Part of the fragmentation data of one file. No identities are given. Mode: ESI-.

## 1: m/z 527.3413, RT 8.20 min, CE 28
- 79.9564|0.067
- 80.9642|0.019
- 96.9591|0.157
- 98.9549|0.012
- 279.2332|0.016
- 361.2418|0.019
- 362.2443|0.012
- 445.3318|0.013
- 446.3335|0.017
- 447.3859|0.064
- 448.3908|0.015
- 509.3333|0.017
- 525.3374|0.078
- 527.3431|1.000

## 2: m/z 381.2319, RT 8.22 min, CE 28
- 96.9591|0.164
- 122.9750|0.013
- 125.0349|0.015
- 317.2308|0.015
- 329.2494|0.016
- 361.2215|0.023
- 362.2255|0.012
- 379.2316|0.121
- 381.2327|1.000

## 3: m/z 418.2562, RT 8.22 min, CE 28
- 61.9874|1.000
- 86.0237|0.507
- 88.0394|0.145
- 163.0759|0.109
- 240.2328|0.158
- 269.2118|0.133
- 312.2543|0.222

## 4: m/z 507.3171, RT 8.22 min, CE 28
- 59.0130|0.122
- 61.9874|0.284
- 71.0129|0.158
- 89.0234|0.127
- 101.0235|0.243
- 113.0235|0.110
- 161.0446|0.133
- 225.2218|0.166
- 235.0820|0.161
- 461.3124|1.000
- 462.3159|0.243
- 507.3116|0.161

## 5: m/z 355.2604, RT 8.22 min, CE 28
- 88.0394|1.000
- 131.0818|0.101

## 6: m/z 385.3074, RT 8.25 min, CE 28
- 115.0504|0.249
- 296.2593|1.000
- 308.2598|0.203
- 322.2752|0.233

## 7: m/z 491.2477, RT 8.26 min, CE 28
- 96.9591|0.175
- 125.0347|0.026
- 253.0930|0.012
- 255.2328|0.182
- 256.2363|0.031
- 489.2660|0.013
- 489.3781|0.016
- 491.2440|1.000

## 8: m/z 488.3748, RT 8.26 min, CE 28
- 130.0865|0.492
- 486.2862|0.682
- 488.3736|1.000

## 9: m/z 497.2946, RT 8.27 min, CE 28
- 79.9564|0.114
- 96.9591|0.048
- 135.0443|0.045
- 151.0392|0.015
- 215.0015|0.220
- 216.0043|0.017
- 361.2426|0.015
- 495.3170|0.116
- 497.2939|1.000

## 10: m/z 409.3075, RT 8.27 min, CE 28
- 141.0661|1.000
- 142.0699|0.055
- 409.3072|0.163

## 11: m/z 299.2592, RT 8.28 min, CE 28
- 297.2417|0.080
- 299.2590|1.000

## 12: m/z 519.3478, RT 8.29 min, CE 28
- 61.9874|0.213
- 100.0393|0.038
- 114.0552|0.046
- 171.1132|0.218
- 198.1005|0.049
- 235.1119|0.061
- 294.2790|0.084
- 382.3197|0.065
- 383.3264|0.051
- 409.3438|0.268
- 410.3469|0.068
- 473.3418|1.000
- 474.3449|0.278
- 475.3419|0.059

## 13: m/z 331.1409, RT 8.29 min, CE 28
- 79.9386|1.000
- 95.9335|0.304

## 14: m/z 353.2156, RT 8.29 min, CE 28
- 183.0113|0.039
- 351.2214|0.012
- 353.2157|1.000

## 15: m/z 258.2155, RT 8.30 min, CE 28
- 59.0129|1.000
- 60.0163|0.027
- 146.9378|0.026
- 182.9541|0.043
- 210.9489|0.085
- 228.9598|0.082
- 258.2155|0.117

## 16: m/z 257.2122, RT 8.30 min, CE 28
- 59.0129|1.000
- 60.0162|0.027
- 210.9493|0.034
- 255.2330|0.051
- 257.2120|0.582

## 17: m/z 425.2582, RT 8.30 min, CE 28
- 96.9590|0.209
- 425.2579|1.000

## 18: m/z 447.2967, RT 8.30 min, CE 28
- 61.9874|1.000

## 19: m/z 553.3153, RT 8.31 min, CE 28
- 79.9564|0.089
- 87.0442|0.257
- 95.9514|0.040
- 96.9591|0.141
- 101.0598|0.062
- 152.9950|0.042
- 241.2169|0.253
- 242.2205|0.039
- 255.2327|0.887
- 256.2363|0.140
- 505.2979|0.050
- 551.3262|0.072
- 553.3162|1.000

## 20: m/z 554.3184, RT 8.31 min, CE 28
- 61.9874|1.000
- 87.0442|0.178
- 152.9954|0.032
- 255.2328|0.805
- 256.2363|0.126
- 269.2488|0.023
- 554.3184|0.100

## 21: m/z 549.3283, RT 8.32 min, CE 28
- 61.9874|0.732
- 267.2327|1.000
- 268.2363|0.166
- 503.3195|0.174
- 549.3228|0.177

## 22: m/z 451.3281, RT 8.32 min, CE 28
- 61.9875|0.295
- 91.0391|0.368
- 135.0304|0.929
- 296.2589|0.337
- 357.2678|0.253
- 386.2749|0.430
- 405.3226|0.319
- 449.3133|1.000
- 451.3243|0.462

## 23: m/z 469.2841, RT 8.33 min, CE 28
- 79.9566|0.009
- 96.9592|0.183
- 122.9750|0.015
- 391.3211|0.008
- 423.3223|0.011
- 469.2850|1.000

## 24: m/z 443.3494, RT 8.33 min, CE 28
- 61.9874|0.575
- 129.0661|0.688
- 171.0767|1.000
- 281.2491|0.319
- 397.3047|0.275
- 397.3493|0.757
- 399.3225|0.329

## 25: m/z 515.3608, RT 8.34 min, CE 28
- 61.9874|0.119
- 163.0757|1.000
- 188.1185|0.276
- 469.3553|0.583
- 470.3592|0.163

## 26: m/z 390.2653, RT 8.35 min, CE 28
- 180.0659|0.729
- 390.2653|1.000

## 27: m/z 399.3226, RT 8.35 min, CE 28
- 98.0239|0.083
- 116.0708|1.000
- 117.0742|0.054
- 131.0820|0.059
- 161.0924|0.163
- 255.2328|0.185
- 352.3219|0.074
- 353.2816|0.195
- 354.3370|0.072
- 355.2971|0.182
- 399.3280|0.451

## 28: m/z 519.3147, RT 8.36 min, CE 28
- 57.9273|0.019
- 79.9564|0.024
- 95.9513|0.049
- 96.9592|0.122
- 164.0143|0.014
- 231.0695|0.015
- 473.3419|0.017
- 519.3155|1.000

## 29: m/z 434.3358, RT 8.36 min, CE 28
- 89.0057|0.071
- 107.0163|0.476
- 108.0203|0.045
- 109.0122|0.075
- 325.2582|0.022
- 333.2435|1.000
- 334.2470|0.220
- 335.2497|0.033
- 369.3162|0.044
- 432.2786|0.052
- 434.3356|0.327

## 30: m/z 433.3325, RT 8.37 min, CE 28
- 89.0057|0.123
- 107.0163|1.000
- 109.0121|0.040
- 324.2545|0.065
- 333.2434|0.287
- 334.2470|0.064
- 433.3327|0.658
